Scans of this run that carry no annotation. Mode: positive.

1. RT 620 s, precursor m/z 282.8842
93.0657	160
127.9734	174
131.9735	164
132.9608	196
148.0023	134
206.8278	138
208.8866	138
214.0493	134
214.1446	193
217.0176	134
226.8918	214
232.8992	247
236.8794	189
247.2446	149
249.9044	483
259.8961	999
276.0995	145
280.9149	160

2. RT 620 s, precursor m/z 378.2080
151.9933	99
154.9547	72
165.0450	79
193.9983	91
208.8429	68
210.9219	77
255.0762	136
283.1074	75
331.1338	77
332.8614	72
335.1663	399
336.1673	179
337.1854	177
348.3279	73
353.1776	113
353.1972	120
355.1922	999
356.1867	133

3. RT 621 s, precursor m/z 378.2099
153.0016	69
155.9860	89
164.9975	96
179.0496	92
201.0380	74
252.0855	70
331.8670	89
332.8625	66
333.1549	209
335.1666	493
336.1671	223
337.1815	92
338.1839	134
352.1656	71
353.1740	156
354.8081	153
355.1934	999
356.1922	266

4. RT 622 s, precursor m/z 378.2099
134.9858	112
141.0018	68
164.9958	56
165.0359	66
187.0036	60
227.1965	69
306.9842	56
314.8512	68
332.8287	76
333.1677	57
335.1656	367
336.1741	128
337.1793	63
338.1859	69
353.1869	79
354.1730	61
355.1919	999
356.1939	215

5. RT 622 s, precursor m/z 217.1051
97.0986	89
113.9616	84
123.0211	97
151.9403	79
152.0325	130
164.9977	46
169.9473	70
174.0229	79
189.0338	76
191.0155	97
200.9261	141
217.1048	999

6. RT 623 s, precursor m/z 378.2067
151.0197	89
151.9936	121
159.9791	134
165.0349	119
167.0156	143
189.0477	95
215.0418	92
253.8613	89
283.1024	101
333.1539	175
334.1683	169
335.1650	426
337.1836	343
351.1585	112
353.1769	145
354.1849	197
355.1904	999
356.1957	319

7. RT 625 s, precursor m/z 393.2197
149.0216	594
179.0531	180
192.9100	249
207.0805	193
243.0760	226
254.8948	198
299.8021	221
305.1217	216
311.1677	373
319.0891	230
325.1616	193
327.1617	723
329.1779	433
347.1867	999
352.8373	203
365.1956	304
369.9013	198
371.1852	203

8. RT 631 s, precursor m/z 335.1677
126.9830	270
131.9749	216
138.9852	212
201.0049	258
208.8814	233
215.9024	387
226.8953	416
227.8939	225
282.8827	341
283.1007	495
289.8803	420
309.1376	325
309.8696	233
312.1351	225
319.8976	237
328.1040	287
333.1548	495
335.1643	999

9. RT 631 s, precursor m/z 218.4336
88.9525	246
97.9696	304
100.9424	261
111.9638	261
113.9645	999
134.9788	282
136.9538	174
149.9854	362
152.0033	210
152.9368	203
154.0235	195
160.0809	217
176.9353	166
176.9872	195
189.8828	195
196.9500	275
198.9009	203
215.9728	261

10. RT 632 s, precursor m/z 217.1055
81.0689	88
117.9705	99
125.9650	75
128.0240	117
131.9470	67
147.9867	72
148.9953	104
155.0714	96
157.9661	93
159.9659	77
176.9514	91
182.9154	75
193.0014	224
193.9785	64
194.8371	61
195.0292	40
205.1260	88
217.1059	999

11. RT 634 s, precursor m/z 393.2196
124.9455	169
140.9956	238
149.0237	242
291.1311	303
307.1339	398
309.1582	268
325.1462	463
327.1627	242
329.1447	216
329.1736	575
330.1789	234
335.1565	177
341.0098	182
347.1877	999
348.1890	238
349.1941	182
350.1429	234
365.1955	852

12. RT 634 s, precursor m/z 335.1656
151.9733	330
158.0027	299
187.8858	228
189.0314	289
200.0141	254
201.0354	254
203.0400	279
215.0553	294
226.8885	467
234.8383	238
241.8745	249
258.8746	269
271.8886	228
275.8738	228
276.8697	274
299.8834	289
333.1568	649
335.1681	999

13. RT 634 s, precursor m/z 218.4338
81.0323	580
90.9453	709
108.9572	677
114.9694	806
116.9475	467
118.9198	564
123.0757	419
126.0001	596
131.9747	999
155.0564	628
155.8802	451
175.9728	483
176.0453	645
183.8735	500
193.9790	435
197.8901	596
209.0155	483
215.9043	516

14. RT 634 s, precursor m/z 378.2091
140.9979	34
179.9816	37
255.0677	68
276.0797	34
281.1064	32
283.0972	30
333.1665	32
334.1618	36
335.1647	569
336.1688	114
337.1819	120
338.1858	50
351.1639	45
353.1830	189
354.1902	94
355.1918	999
356.1958	321
357.1984	58

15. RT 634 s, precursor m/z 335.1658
90.9483	135
95.0827	147
165.0415	144
166.0073	141
174.0036	144
180.9996	154
182.9587	163
206.0719	173
226.8915	448
227.0524	160
228.8750	147
283.0968	144
309.8682	208
329.1379	131
331.1468	157
331.8666	163
333.1624	522
335.1646	999

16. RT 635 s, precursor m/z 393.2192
97.9917	112
138.9914	119
181.0011	98
181.0299	103
189.0401	105
228.9322	105
241.0555	140
273.1207	107
307.1365	105
327.1575	152
329.1760	656
336.1737	138
347.1874	999
348.1932	308
363.2215	105
365.1961	156
370.2205	133
371.1933	112

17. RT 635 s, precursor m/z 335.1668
146.9715	114
152.9651	99
173.9980	165
176.9769	105
201.0420	126
269.0788	116
270.0952	95
271.8364	114
272.8709	95
282.8807	161
283.1088	116
289.8699	105
292.3385	103
295.0983	141
309.8721	244
329.3588	112
333.1476	447
335.1681	999

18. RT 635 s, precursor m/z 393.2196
124.9673	137
142.0010	155
167.0350	181
169.0273	163
176.9706	142
254.8884	184
271.0962	137
287.0416	145
311.1653	155
327.1651	205
328.1653	163
329.1754	620
333.1542	150
345.1954	168
347.1875	999
348.1889	187
365.2059	497
393.2146	160

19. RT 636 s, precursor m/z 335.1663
141.0024	120
162.8755	103
164.9990	114
173.8672	103
183.0079	118
219.8752	150
224.8845	103
226.8938	184
227.0504	160
238.9166	112
241.0488	116
250.8414	135
254.8827	156
282.8813	196
289.8809	135
309.8679	131
333.1512	376
335.1672	999

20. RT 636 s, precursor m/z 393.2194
95.0803	97
149.0222	219
151.9881	134
167.0363	192
226.8954	163
263.8082	111
307.1352	237
311.8438	128
325.1470	107
327.1729	231
329.1810	237
334.1340	97
347.1898	999
348.1916	285
365.1954	192
370.2009	97
370.2951	101
371.1935	109

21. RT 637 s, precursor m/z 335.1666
79.0529	134
126.9854	134
129.9756	108
134.9901	120
172.9852	118
179.0172	100
208.8821	116
226.8924	138
227.2008	130
228.9012	104
229.0635	157
238.0641	108
241.0634	130
269.0827	153
281.8939	102
282.8823	151
333.1483	199
335.1686	999

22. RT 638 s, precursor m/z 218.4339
99.0388	285
100.9427	682
113.9660	555
131.9733	603
147.9713	793
153.9527	460
156.9816	777
166.9948	634
170.9443	650
171.9895	444
175.9762	507
176.9469	396
176.9695	476
189.9997	523
192.0118	999
195.0153	349
198.9035	523
204.0000	460

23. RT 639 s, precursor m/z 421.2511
187.1158	153
241.0545	206
243.8991	159
266.1019	193
271.1122	212
333.1513	186
337.1900	292
338.1966	163
339.2169	229
353.1920	272
354.2014	193
355.1914	999
356.1937	421
357.2076	368
358.2119	179
375.2188	773
376.2223	219
393.2313	285

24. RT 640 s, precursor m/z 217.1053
101.9457	117
113.9623	84
114.9720	100
131.9741	121
136.9536	159
147.9724	217
154.9993	163
163.0542	88
170.9436	171
176.9782	146
181.0879	130
190.9613	134
199.0428	105
206.9323	84
210.9753	100
217.1055	999

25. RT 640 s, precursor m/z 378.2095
148.9893	57
151.9911	66
159.0115	69
165.0010	115
165.0334	104
165.9759	60
220.0589	57
238.0655	59
314.8592	72
334.1695	57
335.1672	553
336.1692	264
337.1869	256
338.1829	85
353.1798	192
354.1750	98
355.1949	999
356.1934	215

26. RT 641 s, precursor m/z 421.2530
164.9975	149
165.0361	163
179.0467	187
212.0470	146
243.0609	120
254.0867	130
276.8728	132
335.1644	113
336.1696	135
337.1840	158
339.2026	111
355.1917	917
358.2181	135
373.2314	130
375.2236	999
376.2213	215
381.8275	116
393.2179	170

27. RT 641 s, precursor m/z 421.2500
170.0074	206
196.0364	153
208.2082	136
293.1237	183
301.9026	144
309.8447	136
313.1487	144
334.1558	171
335.1637	342
336.1806	215
351.1858	162
353.2018	139
355.1943	681
357.2118	165
358.2087	139
375.2200	999
376.2248	430
393.2320	321

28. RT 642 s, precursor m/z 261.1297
90.9462	99
118.9415	120
131.9728	190
133.9696	111
176.0078	99
190.9972	87
194.0247	114
198.9000	93
204.9417	90
206.9211	96
228.8718	96
231.9141	99
233.8782	105
239.1793	102
241.9079	114
254.8911	108
255.9135	135
261.1321	999

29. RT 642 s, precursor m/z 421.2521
107.0822	95
116.9630	78
146.9975	97
153.0371	97
165.0403	78
166.0009	93
167.9850	80
193.0655	175
337.1838	118
339.2031	155
354.1764	145
355.1908	673
356.1918	95
357.2096	254
375.2175	999
376.2274	99
393.2304	118
399.2448	83

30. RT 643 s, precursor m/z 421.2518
134.9885	159
159.9693	153
193.0338	136
227.2008	132
335.1698	162
336.1798	270
337.1837	308
353.1776	247
355.1941	999
356.1952	142
357.2085	608
358.2141	302
367.8012	151
373.2079	142
375.2177	954
376.2254	372
393.2296	565
394.2323	159

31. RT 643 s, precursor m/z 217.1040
90.9441	103
102.9475	96
110.9117	151
132.9957	184
141.9593	103
145.9867	111
146.9626	122
152.9393	92
155.0664	122
155.9742	122
158.9740	118
164.9825	103
165.9757	103
177.8672	103
194.9969	133
199.1137	159
202.9675	96
217.1025	999

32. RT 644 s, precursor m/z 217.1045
96.0886	139
97.9688	76
113.9601	155
114.9706	109
129.9696	101
131.9809	193
140.9806	101
146.0692	113
149.9817	147
151.9355	134
152.9957	92
164.9058	130
165.9446	172
165.9789	151
177.9659	210
192.9587	139
194.9873	92
217.1078	999

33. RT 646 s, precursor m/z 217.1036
85.1020	93
88.9506	88
109.1023	112
113.9628	93
136.9509	77
146.9967	64
151.9368	159
153.9556	88
154.9878	106
166.0143	109
173.0100	88
182.9102	85
203.8851	101
203.9450	72
206.9999	58
210.9507	58
211.9948	64
217.1036	999

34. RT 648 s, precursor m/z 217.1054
99.0429	79
113.9616	75
129.9690	99
131.9777	82
147.9935	171
161.9553	72
169.9435	44
193.0002	113
193.9906	92
206.8903	133
207.9604	116
214.9285	113
217.1041	999

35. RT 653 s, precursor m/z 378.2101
127.9909	27
144.9947	28
155.0123	27
165.0385	26
189.0073	27
229.0652	28
319.1393	28
332.8665	46
333.1728	41
335.1666	311
336.1665	79
337.1817	150
351.1611	23
353.1840	95
355.1933	999
356.1961	172
357.1991	60
378.2086	39

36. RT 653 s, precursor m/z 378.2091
134.9860	42
140.9987	45
164.9992	45
165.0335	52
201.0252	57
257.0883	62
314.8529	53
333.1726	81
335.1665	406
336.1778	89
337.1792	216
351.1794	69
353.1794	178
354.1764	53
355.1926	999
356.1943	319
357.1950	75
378.2059	47

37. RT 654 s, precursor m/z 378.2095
138.9836	63
144.9939	36
146.9880	41
152.9991	30
165.0004	52
189.0083	34
299.1294	33
335.1676	493
336.1699	88
337.1809	128
338.1850	40
351.1870	43
353.1856	116
354.1747	59
355.1922	999
356.1972	308
357.1951	32
375.2239	45

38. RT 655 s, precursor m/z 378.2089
155.0135	31
162.9678	28
165.0003	31
169.0262	24
183.0446	26
283.1000	29
314.8525	29
323.0551	36
333.1577	72
334.1600	35
335.1677	390
336.1703	113
337.1837	116
353.1814	179
354.1793	50
355.1932	999
356.1962	246
375.2249	39

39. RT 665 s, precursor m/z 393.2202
150.9946	79
159.0085	109
163.0183	129
165.9668	93
199.1726	97
201.0217	95
255.0970	82
321.8580	91
325.1711	104
327.1593	276
329.1512	84
329.1757	129
346.1029	86
347.1880	999
361.2674	109
365.1985	104
366.2059	125
372.1987	91

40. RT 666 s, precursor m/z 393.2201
159.9670	148
167.0450	138
170.0031	199
212.0099	135
219.8780	161
237.0564	138
257.0763	138
307.1408	151
327.1588	173
329.1839	488
329.7243	148
343.3538	132
347.1862	999
348.1859	247
365.1974	228
366.2071	353
370.2019	177
387.0127	148

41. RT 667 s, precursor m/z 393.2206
121.1058	208
140.9982	213
149.0246	213
154.9898	221
227.2003	196
256.0811	200
266.0923	187
293.7571	196
299.1275	191
321.9249	251
325.1421	242
329.1795	289
347.1897	999
348.1904	323
348.8845	289
354.1904	259
365.1980	689
369.2054	191

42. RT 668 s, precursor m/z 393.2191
149.0191	139
150.0280	123
218.8865	121
240.0566	102
265.1331	98
267.8872	107
270.0898	133
307.1393	125
325.1416	151
326.1490	105
329.1767	531
335.1648	111
336.1739	159
337.0239	96
347.1880	999
348.8806	149
365.1995	277
370.2029	183

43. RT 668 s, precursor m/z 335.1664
151.9944	302
167.9863	167
174.0009	183
181.1785	207
198.0270	163
198.0719	175
224.1307	287
226.0407	191
231.8929	159
233.0619	159
256.0779	191
262.9121	191
270.0946	199
309.8562	163
311.9163	163
316.8216	159
333.1505	824
335.1654	999

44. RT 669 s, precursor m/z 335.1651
140.9967	104
144.9902	145
156.0148	90
156.8991	112
165.0102	204
195.1230	86
198.0379	90
204.0277	102
213.9754	82
215.0359	137
241.0553	110
264.8737	102
292.8879	82
293.8877	90
301.9179	92
329.3625	82
333.1461	151
335.1656	999

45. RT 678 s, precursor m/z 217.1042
113.9584	128
131.9749	169
151.9394	180
154.9974	109
155.9824	150
169.9518	41
174.1817	113
217.1033	999

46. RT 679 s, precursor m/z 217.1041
87.0462	122
120.9059	75
123.0794	102
131.0019	108
131.9310	78
151.9388	220
159.0728	91
169.9436	105
184.9337	112
204.0043	105
217.1064	999

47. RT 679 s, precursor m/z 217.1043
89.9603	67
95.0867	121
126.9673	84
128.9221	107
136.9763	55
151.9376	89
155.8857	50
156.0223	72
166.9487	59
203.0157	69
217.1031	999

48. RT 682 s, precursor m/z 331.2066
135.1161	76
149.0636	102
151.1016	96
151.1503	97
199.1008	96
207.0231	70
207.1223	84
208.8812	135
278.2111	68
281.8748	70
282.8786	113
283.9144	68
288.1597	70
298.9987	107
309.0106	82
329.1653	105
329.1953	309
331.2104	999

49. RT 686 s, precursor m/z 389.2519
101.0215	127
113.1310	115
121.0999	130
147.0695	140
149.0222	102
171.0109	146
211.0421	105
215.0293	118
218.8548	105
220.8806	105
250.1488	111
291.7614	146
301.0675	105
318.1682	165
340.8541	111
361.1698	108
387.2335	232
389.2505	999

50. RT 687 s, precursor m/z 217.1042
78.0501	68
86.1025	85
90.0244	54
128.9244	116
133.9197	65
164.0674	111
169.9440	71
169.9757	45
217.1038	999

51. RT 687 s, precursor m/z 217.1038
116.1069	94
120.0547	94
121.1017	101
142.0842	101
151.9376	73
169.9478	101
176.1001	78
176.9416	60
210.9288	78
217.1031	999

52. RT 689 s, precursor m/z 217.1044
105.9332	100
121.0745	91
137.1273	97
152.1452	91
169.9471	144
174.9529	103
193.9604	75
215.1348	144
217.1051	999

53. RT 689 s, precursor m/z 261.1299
81.8714	41
86.0991	93
116.0618	106
149.1325	101
188.9708	74
201.1497	101
226.8955	55
233.1582	120
234.9442	68
237.9667	55
261.1306	999

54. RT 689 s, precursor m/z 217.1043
114.9693	54
133.9295	46
151.9373	215
169.9443	74
199.1541	110
217.1025	999

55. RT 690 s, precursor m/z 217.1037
113.0674	130
134.9238	57
194.9565	114
217.1046	999

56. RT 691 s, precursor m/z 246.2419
86.0373	131
100.0746	111
105.0678	118
124.0815	37
126.0525	87
190.9877	108
198.9842	77
205.9546	91
209.1943	101
225.8909	91
226.9535	87
228.2295	101
229.1400	124
246.2430	999

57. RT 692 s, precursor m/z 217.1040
82.0754	117
133.9210	75
134.0947	101
150.9458	88
151.9375	232
180.1523	107
184.9603	43
193.9703	120
217.1038	999

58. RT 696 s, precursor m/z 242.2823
81.0694	37
95.0850	79
101.0201	33
102.0906	95
109.1030	49
133.0823	75
192.8869	109
203.8776	79
207.1160	75
208.8795	51
231.8933	49
242.2824	999

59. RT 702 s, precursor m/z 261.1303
81.0689	73
99.1137	73
154.9416	86
160.0771	106
205.0668	47
226.8948	65
231.8781	91
249.9119	73
249.9579	78
259.2891	99
261.1313	999

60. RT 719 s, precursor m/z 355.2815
86.0949	57
95.0142	99
95.0855	67
113.9664	54
115.0585	60
138.1022	47
180.1451	55
217.2182	55
227.2474	65
247.1683	52
332.8248	63
333.3086	54
335.2970	59
335.3314	72
335.7865	59
353.2667	60
353.7769	52
355.2801	999

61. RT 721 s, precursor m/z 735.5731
83.0854	25
109.1058	31
117.0908	30
166.0837	30
171.9463	24
184.0844	37
311.2946	29
313.2675	23
322.3096	24
353.3036	46
591.5333	601
591.8868	33
592.5424	305
593.5515	46
732.5365	45
733.5502	47
733.6436	38
735.5741	999

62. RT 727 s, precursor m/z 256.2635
95.0841	29
97.0996	79
147.0236	77
149.9440	75
167.0877	110
167.1284	57
177.1217	53
202.1207	53
215.2500	24
219.2105	48
231.8999	90
249.8795	51
251.9111	106
256.2659	999

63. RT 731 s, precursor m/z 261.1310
87.0436	73
145.0482	86
147.9646	119
215.0965	73
226.8922	73
232.8898	70
261.1316	999

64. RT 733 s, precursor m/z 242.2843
81.0686	69
85.1010	182
127.1416	60
149.0646	60
200.8594	80
223.8895	44
240.7540	47
242.2851	999

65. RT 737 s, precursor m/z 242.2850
97.1007	60
100.0714	85
208.8836	100
226.0830	188
242.2858	999

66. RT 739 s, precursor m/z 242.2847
81.0681	95
95.0864	100
98.9623	59
113.9611	90
140.1445	67
231.8991	141
242.2855	999

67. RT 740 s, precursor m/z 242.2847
85.1026	534
113.0632	637
115.9968	431
226.8877	706
226.9392	999
227.8876	448
229.0143	517

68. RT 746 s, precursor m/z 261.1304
131.0480	177
157.0757	60
160.9521	110
175.9114	92
177.0877	163
198.1439	117
218.1655	85
225.9474	39
226.8906	81
236.0097	145
249.9116	71
261.1297	999

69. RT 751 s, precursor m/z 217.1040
94.8984	117
107.0825	56
118.9676	91
133.9357	173
143.0608	121
153.9363	147
156.0660	112
169.9524	125
171.9448	130
192.9638	104
210.9207	95
217.1080	999

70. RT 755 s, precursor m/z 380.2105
142.9989	403
153.0174	245
174.9894	999
176.9866	250
185.0128	380
189.0086	331
190.9955	341
199.0282	283
239.9161	288
333.1755	255
334.8696	293
337.1645	615
339.1827	697
340.1877	293
341.1774	317
355.1924	687
357.1948	418
358.1968	264

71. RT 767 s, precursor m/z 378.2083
135.0545	119
164.9986	127
169.9523	132
216.9399	127
253.0653	116
282.0917	119
291.8796	137
309.0876	121
327.0297	129
335.1633	369
336.0153	148
336.1662	171
337.1670	169
337.2026	166
338.2120	169
352.8449	161
355.1927	999
356.1968	469

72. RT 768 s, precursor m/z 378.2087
139.9848	75
173.9966	75
179.0557	95
179.8803	71
193.0957	73
217.0710	94
232.9490	75
238.0634	73
239.0361	87
262.8814	101
290.8540	76
331.2164	97
333.1584	128
335.1656	473
337.1704	71
343.4202	75
353.1862	147
355.1911	999

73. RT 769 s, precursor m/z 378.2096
84.9599	78
166.9780	97
179.9918	74
206.0112	78
207.0845	71
248.0698	71
278.1022	108
283.1085	78
330.8278	95
334.1595	76
335.1657	295
336.1646	92
337.1942	103
348.1571	78
353.1778	378
355.1938	999
356.1846	72
357.2202	101

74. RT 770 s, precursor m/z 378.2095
117.9653	61
127.0177	61
155.0136	77
188.9825	57
197.0214	104
201.0176	94
230.0443	61
260.8839	93
294.3577	64
324.3681	86
334.1734	70
335.1646	350
336.1648	141
337.1796	84
353.1888	133
355.1933	999
356.1995	165
357.2046	72

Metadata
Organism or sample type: Homo sapiens
MS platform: maXis
Preparation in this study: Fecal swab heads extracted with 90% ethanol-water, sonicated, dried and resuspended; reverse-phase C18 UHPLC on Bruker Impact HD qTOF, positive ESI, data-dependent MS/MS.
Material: feces (swab extract)
Extract: 90% ethanol-water
Title: AMG Veg 500 09222016
